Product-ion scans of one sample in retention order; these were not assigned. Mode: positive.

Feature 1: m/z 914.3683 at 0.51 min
BEGIN PEAKS
126.053:0.20;
138.054:0.22;
144.067:0.10;
168.064:0.09;
186.076:0.32;
187.073:0.05;
204.086:0.82;
205.085:0.08;
232.117:1.00;
233.125:0.10;
342.153:0.06;
378.175:0.09;
394.166:0.13;
395.175:0.08;
435.192:0.05;
556.249:0.04;
597.248:0.05;
751.314:0.05;
759.310:0.06;
825.346:0.05;
825.857:0.04;
905.371:0.19;
906.359:0.09
END PEAKS

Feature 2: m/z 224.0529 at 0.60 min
BEGIN PEAKS
120.083:0.08;
129.103:0.14;
143.957:0.09;
146.025:0.07;
162.053:1.00;
164.032:0.06;
169.051:0.09;
172.022:0.07;
177.059:0.09;
178.087:0.13;
189.060:0.05;
194.980:0.05;
198.060:0.04;
199.990:0.05;
205.765:0.07;
206.047:0.25;
206.076:0.07;
207.044:0.06;
213.081:0.06
END PEAKS

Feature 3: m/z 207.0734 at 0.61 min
BEGIN PEAKS
101.984:0.09;
124.040:0.05;
132.038:0.07;
161.080:0.08;
172.109:0.11;
182.995:0.10;
188.104:0.10;
198.073:0.08;
201.016:0.12;
207.074:1.00
END PEAKS

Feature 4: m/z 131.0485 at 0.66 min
BEGIN PEAKS
86.096:0.49;
103.054:1.00;
104.008:0.08;
104.058:0.05;
131.048:0.32
END PEAKS

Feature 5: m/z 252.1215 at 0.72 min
BEGIN PEAKS
97.130:0.05;
99.102:0.05;
104.102:0.06;
120.078:0.04;
129.103:0.05;
137.046:0.33;
138.047:0.16;
138.979:0.04;
148.077:0.11;
152.069:0.15;
153.068:0.05;
159.966:0.05;
166.085:0.19;
167.099:0.05;
174.989:0.06;
176.116:0.05;
186.985:0.05;
189.027:0.05;
195.112:0.08;
197.064:0.04;
215.042:0.07;
218.079:0.04;
228.962:0.05;
233.095:0.06;
240.942:0.09;
243.070:0.10;
252.124:1.00
END PEAKS

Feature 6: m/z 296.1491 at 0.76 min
BEGIN PEAKS
82.031:0.11;
95.084:0.08;
103.038:0.06;
122.097:0.05;
135.029:0.08;
151.037:0.07;
152.002:0.04;
152.056:0.06;
156.083:0.04;
159.073:0.05;
163.908:0.04;
165.073:0.07;
166.085:0.35;
181.032:0.08;
195.068:0.08;
232.088:0.05;
233.134:0.06;
235.107:0.08;
240.046:0.06;
250.104:0.04;
251.149:0.05;
251.892:0.06;
253.974:0.05;
271.981:0.07;
280.114:0.11;
291.989:0.07;
294.249:0.04;
296.150:1.00
END PEAKS

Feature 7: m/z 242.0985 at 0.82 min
BEGIN PEAKS
87.044:0.13;
88.040:0.10;
95.084:0.08;
103.037:0.09;
118.083:0.10;
121.029:0.06;
129.084:0.07;
129.100:0.09;
148.067:0.09;
168.013:0.08;
171.066:0.12;
174.025:0.07;
178.078:0.09;
197.125:0.06;
205.033:0.07;
223.055:0.06;
224.041:0.09;
225.043:0.09;
239.818:0.06;
242.097:1.00
END PEAKS

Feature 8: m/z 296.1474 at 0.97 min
BEGIN PEAKS
85.065:0.10;
120.078:0.18;
136.061:0.07;
160.039:0.05;
166.085:0.20;
167.088:0.24;
220.096:0.05;
222.012:0.05;
223.036:0.06;
225.996:0.04;
248.123:0.04;
250.143:0.42;
251.149:0.06;
254.103:0.03;
266.993:0.04;
268.045:0.05;
275.253:0.05;
277.123:0.04;
279.231:0.06;
294.131:0.07;
296.150:1.00
END PEAKS

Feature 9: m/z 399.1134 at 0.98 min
BEGIN PEAKS
115.960:0.09;
125.070:0.92;
126.071:0.06;
137.073:0.06;
144.126:0.08;
147.055:0.08;
151.074:0.09;
151.979:0.07;
167.037:0.08;
167.080:1.00;
168.088:0.08;
183.892:0.09;
189.119:0.06;
230.032:0.06;
234.097:0.06;
235.097:0.06;
240.013:0.10;
251.122:0.06;
262.944:0.09;
268.079:0.21;
285.985:0.06;
316.968:0.12;
322.100:0.09;
325.152:0.11;
353.035:0.05;
356.996:0.09;
384.018:0.08;
396.195:0.10
END PEAKS

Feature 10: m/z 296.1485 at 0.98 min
BEGIN PEAKS
95.087:0.08;
122.095:0.04;
125.072:0.07;
130.048:0.07;
146.093:0.07;
159.081:0.06;
161.000:0.09;
166.087:0.36;
182.092:0.10;
186.093:0.07;
209.063:0.07;
218.994:0.07;
237.042:0.12;
237.976:0.05;
250.145:0.37;
251.173:0.05;
254.020:0.07;
257.155:0.12;
260.061:0.06;
266.062:0.12;
267.880:0.04;
279.037:0.18;
282.973:0.05;
291.006:0.06;
296.146:1.00
END PEAKS

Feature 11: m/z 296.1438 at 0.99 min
BEGIN PEAKS
95.049:0.06;
117.965:0.06;
122.095:0.06;
130.083:0.06;
134.055:0.05;
148.079:0.04;
149.023:0.06;
152.060:0.05;
166.087:0.33;
171.087:0.08;
177.962:0.06;
186.939:0.05;
192.101:0.06;
225.094:0.06;
229.030:0.04;
235.092:0.06;
237.131:0.08;
238.933:0.05;
244.096:0.05;
246.976:0.05;
250.144:0.17;
255.017:0.07;
257.249:0.06;
267.954:0.05;
277.127:0.07;
277.246:0.05;
294.122:0.07;
296.147:1.00
END PEAKS

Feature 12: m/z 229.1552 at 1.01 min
BEGIN PEAKS
85.064:0.13;
119.974:0.05;
126.072:0.07;
129.950:0.08;
145.927:0.08;
161.040:0.08;
163.942:0.05;
167.069:0.05;
168.067:0.06;
173.024:0.14;
181.952:0.13;
184.006:0.09;
185.017:0.10;
185.041:0.12;
185.071:0.07;
185.100:0.08;
186.057:0.08;
204.967:0.08;
207.101:0.10;
208.908:0.11;
212.142:0.10;
213.166:0.09;
214.088:0.07;
219.076:0.07;
227.009:0.08;
229.157:1.00
END PEAKS

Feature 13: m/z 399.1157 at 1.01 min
BEGIN PEAKS
119.038:0.08;
125.070:0.67;
149.069:0.10;
159.001:0.08;
167.082:1.00;
168.084:0.17;
171.081:0.07;
190.122:0.11;
195.099:0.07;
230.908:0.08;
251.004:0.06;
259.117:0.07;
268.075:0.24;
276.013:0.06;
281.174:0.07;
287.105:0.05;
298.044:0.10;
309.062:0.09;
327.157:0.07;
330.961:0.08;
334.956:0.08;
351.014:0.05;
357.007:0.11;
357.045:0.07;
358.955:0.05;
367.003:0.06;
380.130:0.19
END PEAKS

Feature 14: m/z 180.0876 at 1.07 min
BEGIN PEAKS
113.980:0.09;
136.040:0.05;
147.113:0.07;
157.973:0.10;
170.963:0.06;
180.086:1.00
END PEAKS

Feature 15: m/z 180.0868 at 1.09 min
BEGIN PEAKS
86.081:0.07;
95.971:0.05;
108.042:0.06;
121.063:0.05;
133.073:0.07;
134.037:0.09;
139.960:0.05;
143.088:0.05;
161.052:0.04;
162.005:0.10;
166.039:0.09;
180.090:1.00
END PEAKS

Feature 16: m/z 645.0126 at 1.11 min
BEGIN PEAKS
161.068:0.50;
185.944:0.38;
231.993:0.57;
283.047:0.52;
330.121:0.55;
387.273:0.71;
403.143:0.62;
449.964:0.55;
476.006:0.64;
478.916:0.60;
503.924:0.57;
521.092:0.64;
532.765:0.40;
540.976:0.67;
549.060:0.60;
560.495:0.79;
565.495:0.60;
602.052:0.60;
631.269:0.57;
641.094:1.00;
643.238:0.93
END PEAKS

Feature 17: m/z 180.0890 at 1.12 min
BEGIN PEAKS
86.097:0.14;
90.966:0.06;
91.055:0.08;
95.973:0.10;
120.050:0.05;
133.909:0.06;
138.034:0.05;
147.110:0.09;
150.008:0.07;
157.975:0.05;
161.018:0.07;
180.088:1.00
END PEAKS

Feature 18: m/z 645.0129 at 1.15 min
BEGIN PEAKS
161.016:0.32;
225.924:0.37;
257.027:0.30;
268.033:0.24;
272.022:0.31;
321.046:0.25;
352.050:0.24;
385.815:0.29;
391.118:0.24;
400.838:0.28;
410.097:0.31;
415.384:0.39;
417.031:0.32;
430.796:0.27;
456.854:0.22;
487.108:0.26;
487.976:0.44;
499.136:0.25;
517.079:0.30;
542.347:0.25;
560.731:0.27;
561.983:0.25;
562.137:0.24;
579.211:0.29;
591.851:0.27;
602.007:0.53;
622.048:0.23;
645.008:1.00
END PEAKS

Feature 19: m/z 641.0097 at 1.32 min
BEGIN PEAKS
148.111:0.52;
167.080:0.71;
205.035:0.95;
208.078:0.40;
227.083:0.45;
311.004:0.57;
373.132:0.48;
394.808:0.88;
427.230:0.55;
445.073:0.45;
477.124:0.50;
483.951:0.55;
488.914:0.43;
506.298:0.57;
509.973:0.69;
564.088:0.76;
567.049:0.60;
602.039:0.64;
622.032:0.67;
633.024:0.55;
638.994:0.55;
641.010:1.00
END PEAKS

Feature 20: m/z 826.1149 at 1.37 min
BEGIN PEAKS
117.055:0.07;
144.084:0.07;
159.090:0.07;
188.072:0.24;
189.074:0.19;
202.088:0.11;
204.019:0.09;
205.093:0.60;
205.129:0.16;
287.931:0.08;
290.005:0.07;
292.933:0.10;
356.382:0.09;
417.143:0.09;
439.077:0.09;
442.993:0.12;
477.993:0.07;
478.958:0.10;
519.512:0.10;
540.015:0.11;
558.013:0.08;
621.897:0.10;
622.032:1.00;
623.026:0.19;
666.689:0.07;
699.004:0.07;
719.603:0.08;
736.509:0.08
END PEAKS

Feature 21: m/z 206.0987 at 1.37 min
BEGIN PEAKS
118.062:0.17;
144.080:0.13;
146.061:0.31;
159.090:0.04;
160.090:0.04;
170.061:0.10;
188.070:1.00;
189.075:0.06
END PEAKS

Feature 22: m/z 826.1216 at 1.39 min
BEGIN PEAKS
119.072:0.05;
132.985:0.04;
146.061:0.05;
188.072:0.10;
205.098:0.26;
206.096:0.04;
208.059:0.05;
226.905:0.07;
240.952:0.07;
426.010:0.05;
431.197:0.04;
442.162:0.04;
455.989:0.08;
476.062:0.07;
494.011:0.05;
539.992:0.05;
587.898:0.04;
617.732:0.05;
622.031:1.00;
623.034:0.25;
634.071:0.05;
656.098:0.05;
682.284:0.04
END PEAKS

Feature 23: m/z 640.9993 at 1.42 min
BEGIN PEAKS
154.084:0.88;
180.095:0.48;
232.854:0.54;
248.013:0.62;
263.950:0.50;
269.096:0.60;
327.838:0.35;
350.195:0.37;
351.963:0.62;
355.004:0.62;
373.957:0.46;
385.102:0.44;
391.950:0.58;
394.007:0.44;
421.046:0.46;
431.485:0.65;
435.098:0.48;
439.965:0.58;
463.198:0.42;
481.857:0.46;
511.186:0.40;
535.659:0.46;
567.775:0.54;
602.001:0.75;
622.030:0.62;
623.270:0.63;
639.234:0.44;
641.007:1.00
END PEAKS

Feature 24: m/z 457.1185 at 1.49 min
BEGIN PEAKS
120.005:0.04;
143.007:0.10;
165.065:0.06;
167.085:0.06;
179.039:0.05;
182.003:0.06;
205.095:0.05;
207.075:0.30;
208.078:0.12;
226.158:0.09;
244.105:0.06;
272.026:0.05;
273.032:0.15;
276.104:0.05;
298.876:0.12;
305.132:0.04;
331.014:0.05;
342.179:0.07;
379.136:0.04;
410.008:0.08;
413.147:0.04;
420.832:0.08;
431.203:0.04;
432.827:0.06;
437.124:0.08;
455.233:0.04;
457.112:1.00
END PEAKS

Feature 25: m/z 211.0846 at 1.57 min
BEGIN PEAKS
125.982:0.05;
133.169:0.06;
133.977:0.03;
135.068:0.06;
141.054:0.04;
154.946:0.05;
165.999:0.04;
168.022:0.05;
168.070:0.12;
175.039:0.04;
179.054:0.04;
182.078:0.04;
184.090:0.05;
184.964:0.11;
187.016:0.04;
196.063:0.16;
211.086:1.00
END PEAKS

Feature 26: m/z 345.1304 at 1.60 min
BEGIN PEAKS
86.096:0.06;
116.070:0.19;
121.025:0.07;
124.089:0.06;
134.059:0.08;
158.070:0.08;
177.008:0.06;
189.118:0.06;
196.059:0.07;
200.092:0.05;
208.019:0.06;
223.085:0.06;
229.117:0.06;
229.154:0.05;
231.093:0.07;
243.898:0.07;
245.099:0.07;
246.119:0.07;
253.045:0.05;
278.188:0.06;
283.256:0.06;
284.124:0.08;
285.823:0.07;
286.123:0.05;
327.124:0.05;
343.168:0.09;
345.130:1.00
END PEAKS

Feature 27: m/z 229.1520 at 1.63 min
BEGIN PEAKS
86.095:0.58;
87.042:0.07;
101.936:0.06;
116.071:1.00;
117.072:0.15;
137.094:0.07;
163.943:0.05;
179.066:0.08;
181.091:0.05;
181.951:0.23;
183.006:0.11;
185.162:0.05;
186.957:0.14;
186.981:0.04;
203.042:0.05;
204.959:0.12;
229.154:0.64
END PEAKS

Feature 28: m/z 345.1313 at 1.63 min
BEGIN PEAKS
87.968:0.10;
116.071:0.07;
117.053:0.08;
126.066:0.08;
130.061:0.22;
132.041:0.09;
135.063:0.07;
148.036:0.07;
176.927:0.07;
177.008:0.10;
188.070:0.08;
190.070:0.07;
203.082:0.12;
213.083:0.08;
214.976:0.09;
228.969:0.08;
229.121:0.10;
230.112:0.12;
239.036:0.08;
257.112:0.13;
280.940:0.11;
318.217:0.11;
325.054:0.07;
326.165:0.08;
327.089:0.07;
343.168:0.10;
343.198:0.13;
345.128:1.00
END PEAKS

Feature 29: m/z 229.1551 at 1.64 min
BEGIN PEAKS
86.095:0.48;
98.988:0.04;
110.066:0.06;
116.069:1.00;
145.924:0.12;
169.049:0.04;
181.952:0.04;
186.953:0.06;
188.975:0.08;
210.089:0.06;
210.111:0.06;
221.099:0.07;
223.943:0.08
END PEAKS

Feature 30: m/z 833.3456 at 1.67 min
BEGIN PEAKS
126.058:0.20;
138.051:0.23;
168.061:0.09;
175.033:0.08;
186.078:0.14;
204.084:0.47;
214.114:0.11;
232.117:1.00;
233.114:0.13;
234.010:0.15;
252.870:0.11;
287.052:0.08;
317.972:0.10;
350.152:0.17;
394.179:0.21;
395.995:0.08;
435.192:0.10;
503.505:0.09;
504.992:0.10;
540.234:0.15;
606.054:0.08;
615.501:0.12;
727.828:0.08;
743.314:0.12;
761.336:0.11;
812.336:0.12;
824.834:0.09;
829.047:0.10
END PEAKS

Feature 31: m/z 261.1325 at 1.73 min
BEGIN PEAKS
84.044:0.03;
86.095:0.10;
110.058:0.03;
130.043:0.04;
132.100:0.17;
133.102:0.01;
148.108:0.02;
164.069:0.02;
170.122:0.02;
214.928:0.01;
218.085:0.02;
227.084:0.02;
238.943:0.02;
243.132:0.02;
243.180:0.03;
244.120:0.04;
245.131:0.02;
248.052:0.04;
253.091:0.02;
256.111:0.01;
259.140:0.02;
261.131:1.00
END PEAKS

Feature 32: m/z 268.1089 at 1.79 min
BEGIN PEAKS
87.045:0.11;
89.062:0.04;
103.038:1.00;
103.075:0.24;
104.045:0.11;
119.071:0.12;
131.069:0.05;
147.065:0.18;
148.121:0.05;
163.095:0.15;
221.100:0.40;
221.135:0.04
END PEAKS

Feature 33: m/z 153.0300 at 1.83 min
BEGIN PEAKS
82.023:0.15;
110.061:0.90;
111.017:0.15;
111.065:0.14;
114.972:0.08;
119.035:0.10;
120.025:0.14;
124.023:0.14;
129.027:0.15;
132.978:0.09;
133.033:1.00;
139.033:0.20;
142.039:0.22;
153.029:0.41
END PEAKS

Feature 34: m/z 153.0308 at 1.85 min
BEGIN PEAKS
78.998:0.16;
98.013:0.11;
107.017:0.09;
110.060:0.61;
120.024:0.21;
125.075:0.09;
130.024:0.08;
133.033:1.00;
134.064:0.10;
135.942:0.07;
137.013:0.09;
139.919:0.08;
142.042:0.20;
151.031:0.19;
153.030:0.74
END PEAKS

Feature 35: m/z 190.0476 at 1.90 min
BEGIN PEAKS
114.969:0.06;
116.047:0.06;
125.020:0.08;
137.060:0.09;
139.981:0.08;
144.040:0.16;
144.952:0.07;
145.050:0.06;
146.058:0.05;
162.054:0.76;
163.058:0.15;
167.977:0.14;
190.048:1.00
END PEAKS

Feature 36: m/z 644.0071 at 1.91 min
BEGIN PEAKS
170.096:0.36;
187.132:0.20;
198.089:0.23;
244.084:0.22;
247.906:0.22;
253.117:0.21;
279.976:0.42;
290.137:0.20;
290.926:0.19;
295.061:0.20;
295.949:0.23;
302.119:0.23;
345.054:0.23;
363.213:0.18;
393.960:0.21;
401.096:0.17;
409.134:0.19;
415.981:0.22;
435.155:0.26;
435.183:0.44;
479.923:0.17;
480.089:0.27;
543.828:0.18;
583.027:0.30;
602.032:0.37;
602.986:0.25;
622.027:0.26;
641.006:1.00
END PEAKS

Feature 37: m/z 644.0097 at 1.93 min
BEGIN PEAKS
128.068:0.07;
163.037:0.09;
177.115:0.07;
185.090:0.07;
216.238:0.10;
227.156:0.06;
233.135:0.08;
251.953:0.07;
348.841:0.06;
367.184:0.07;
380.174:0.06;
393.106:0.08;
403.179:0.06;
424.176:0.06;
432.047:0.06;
436.157:0.06;
464.140:0.06;
468.477:0.07;
469.524:0.09;
483.163:0.06;
500.420:0.06;
517.004:0.08;
576.030:0.06;
580.800:0.09;
640.996:0.22;
641.239:0.06;
641.519:0.08;
644.015:1.00
END PEAKS

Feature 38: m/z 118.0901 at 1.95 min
BEGIN PEAKS
76.932:0.44;
96.515:1.00
END PEAKS

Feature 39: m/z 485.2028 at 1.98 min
BEGIN PEAKS
84.072:0.06;
147.064:0.06;
167.089:0.07;
182.057:0.06;
189.064:0.06;
190.997:0.06;
198.045:0.06;
273.158:0.05;
280.033:0.07;
283.114:0.07;
287.869:0.05;
292.809:0.05;
301.117:0.26;
301.160:0.06;
302.114:0.05;
302.141:0.06;
323.260:0.06;
406.089:0.06;
427.224:0.06;
440.165:0.14;
452.217:0.06;
457.095:0.07;
457.319:0.06;
460.205:0.07;
467.195:0.07;
475.916:0.05;
483.224:0.05;
485.205:1.00
END PEAKS

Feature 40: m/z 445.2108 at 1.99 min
BEGIN PEAKS
102.036:0.08;
109.099:0.07;
125.070:0.24;
149.074:1.00;
150.073:0.15;
151.096:0.07;
160.085:0.09;
161.042:0.07;
167.086:0.12;
176.102:0.07;
186.040:0.06;
191.023:0.06;
198.117:0.07;
202.096:0.07;
205.088:0.07;
210.019:0.06;
213.127:0.06;
233.070:0.25;
236.086:0.08;
252.969:0.09;
261.124:0.34;
279.128:0.23;
280.080:0.08;
311.139:0.09;
315.145:0.18;
323.059:0.06;
427.210:0.07;
443.130:0.08
END PEAKS

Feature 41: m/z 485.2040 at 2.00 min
BEGIN PEAKS
97.100:0.02;
130.030:0.02;
139.085:0.03;
171.051:0.03;
188.085:0.02;
189.065:0.05;
196.095:0.02;
205.123:0.02;
212.139:0.02;
242.152:0.02;
252.071:0.02;
283.110:0.02;
301.045:0.03;
301.119:0.18;
302.116:0.06;
348.053:0.03;
355.146:0.03;
384.150:0.03;
386.025:0.02;
436.762:0.02;
437.058:0.02;
462.904:0.02;
466.204:0.02;
467.071:0.02;
467.196:0.09;
468.196:0.03;
483.164:0.02;
485.202:1.00
END PEAKS

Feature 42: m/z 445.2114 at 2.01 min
BEGIN PEAKS
125.072:0.16;
149.074:1.00;
150.075:0.06;
167.081:0.13;
261.125:0.28;
262.126:0.06;
279.137:0.27;
315.148:0.25;
427.201:0.05;
445.209:0.05
END PEAKS

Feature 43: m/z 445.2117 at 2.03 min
BEGIN PEAKS
125.070:0.21;
149.074:1.00;
150.076:0.07;
167.080:0.16;
261.125:0.36;
279.135:0.39;
315.147:0.26;
316.151:0.07;
427.200:0.07
END PEAKS

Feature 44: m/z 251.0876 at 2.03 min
BEGIN PEAKS
97.077:0.06;
116.031:0.06;
125.068:0.20;
129.021:0.07;
137.004:0.07;
140.005:0.05;
145.051:0.10;
146.091:0.05;
148.053:0.06;
160.041:0.05;
167.084:0.09;
168.056:0.06;
168.087:0.06;
174.044:0.09;
177.056:0.08;
181.031:0.06;
193.021:0.05;
198.957:0.06;
206.012:0.05;
215.010:0.05;
232.059:0.06;
233.032:0.08;
233.074:0.15;
241.045:0.05;
242.027:0.06;
242.082:1.00;
242.307:0.08;
243.083:0.10
END PEAKS

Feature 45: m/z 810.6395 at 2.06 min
BEGIN PEAKS
125.067:0.09;
126.057:0.10;
128.071:0.24;
129.074:0.08;
138.054:0.57;
146.086:0.15;
168.062:0.12;
170.081:0.27;
171.082:0.15;
186.077:0.08;
188.090:1.00;
205.086:0.07;
218.066:0.09;
236.079:0.13;
302.121:0.09;
318.143:0.13;
356.053:0.08;
361.020:0.10;
406.159:0.09;
421.145:0.32;
423.161:0.11;
485.201:0.14;
495.586:0.08;
608.226:0.38;
608.733:0.09;
633.480:0.09;
652.881:0.08;
683.556:0.08
END PEAKS

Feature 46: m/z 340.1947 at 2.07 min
BEGIN PEAKS
81.072:0.06;
119.991:0.06;
138.998:0.07;
153.102:0.06;
159.080:0.07;
168.061:0.07;
189.046:0.10;
199.075:0.08;
199.122:0.06;
207.076:0.07;
210.069:0.06;
232.093:0.09;
233.024:0.05;
247.093:0.07;
249.132:0.07;
269.157:0.08;
273.025:0.09;
287.098:0.08;
292.989:0.07;
295.103:0.05;
295.220:0.09;
299.164:0.05;
305.160:0.08;
307.018:0.08;
308.874:0.12;
320.063:0.08;
338.166:0.05;
340.194:1.00
END PEAKS

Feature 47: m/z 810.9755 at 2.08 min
BEGIN PEAKS
126.052:0.08;
128.070:0.12;
138.054:0.36;
146.082:0.07;
168.065:0.22;
170.080:0.43;
182.045:0.05;
188.091:1.00;
190.092:0.05;
200.059:0.04;
204.083:0.08;
205.088:0.05;
218.066:0.11;
236.073:0.06;
327.133:0.04;
405.144:0.11;
421.142:0.10;
608.231:0.24;
609.227:0.08;
708.248:0.05;
807.292:0.05
END PEAKS

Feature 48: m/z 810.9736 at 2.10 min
BEGIN PEAKS
126.054:0.24;
138.055:0.50;
168.066:0.15;
170.079:0.45;
171.079:0.09;
182.045:0.05;
188.091:1.00;
189.094:0.10;
204.085:0.19;
331.041:0.04;
403.132:0.07;
405.144:0.07;
406.155:0.06;
421.140:0.07;
423.157:0.10;
451.399:0.05;
514.684:0.05;
568.016:0.05;
597.951:0.04;
608.228:0.25;
609.241:0.10;
610.235:0.05;
626.236:0.10;
742.600:0.04;
749.630:0.05;
751.731:0.04;
807.285:0.05;
809.334:0.06
END PEAKS

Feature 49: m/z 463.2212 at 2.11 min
BEGIN PEAKS
84.048:0.07;
102.053:0.09;
103.035:0.09;
125.070:0.29;
126.056:0.09;
146.061:0.09;
149.074:0.12;
159.078:0.06;
167.083:0.13;
171.098:0.07;
214.108:0.06;
231.093:0.09;
236.987:0.09;
271.044:0.08;
300.072:0.09;
333.161:1.00;
334.169:0.07;
372.102:0.09;
374.092:0.11;
379.007:0.08;
390.018:0.08;
395.107:0.09;
423.223:0.09;
431.114:0.07;
445.209:0.20;
448.161:0.08;
458.213:0.07;
461.401:0.07
END PEAKS

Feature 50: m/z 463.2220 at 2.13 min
BEGIN PEAKS
125.073:0.11;
140.016:0.09;
144.079:0.06;
149.072:0.30;
150.077:0.11;
157.037:0.07;
159.091:0.06;
167.082:0.34;
176.067:0.07;
185.094:0.09;
199.049:0.11;
202.100:0.09;
205.083:0.06;
218.027:0.07;
224.051:0.05;
243.134:0.06;
251.092:0.06;
261.157:0.07;
279.103:0.06;
305.145:0.06;
333.161:1.00;
334.157:0.16;
373.803:0.07;
385.117:0.06;
433.937:0.08;
445.212:0.10;
446.210:0.08;
448.172:0.06
END PEAKS

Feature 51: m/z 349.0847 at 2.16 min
BEGIN PEAKS
119.002:0.05;
123.124:0.07;
125.072:0.06;
138.067:0.06;
142.999:0.04;
144.983:0.05;
167.080:0.08;
175.999:0.11;
182.040:0.06;
202.046:0.07;
211.053:0.07;
219.055:0.05;
221.068:0.16;
227.202:0.07;
239.077:0.06;
247.085:0.05;
252.160:0.05;
265.095:0.09;
274.940:0.05;
276.855:0.04;
277.091:0.05;
286.014:0.06;
291.075:0.15;
297.175:0.04;
324.027:0.08;
342.176:0.08;
347.098:0.05;
349.083:1.00
END PEAKS

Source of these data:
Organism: Homo sapiens
Instrument: maXis impact HD
Preparation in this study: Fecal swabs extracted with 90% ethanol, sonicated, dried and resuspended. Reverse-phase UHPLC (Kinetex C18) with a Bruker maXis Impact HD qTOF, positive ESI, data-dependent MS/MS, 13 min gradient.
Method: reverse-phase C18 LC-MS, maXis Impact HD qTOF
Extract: 90% ethanol-water
Material: stool (fecal swab)
Project: American Gut Phase 1 - Metabolomics
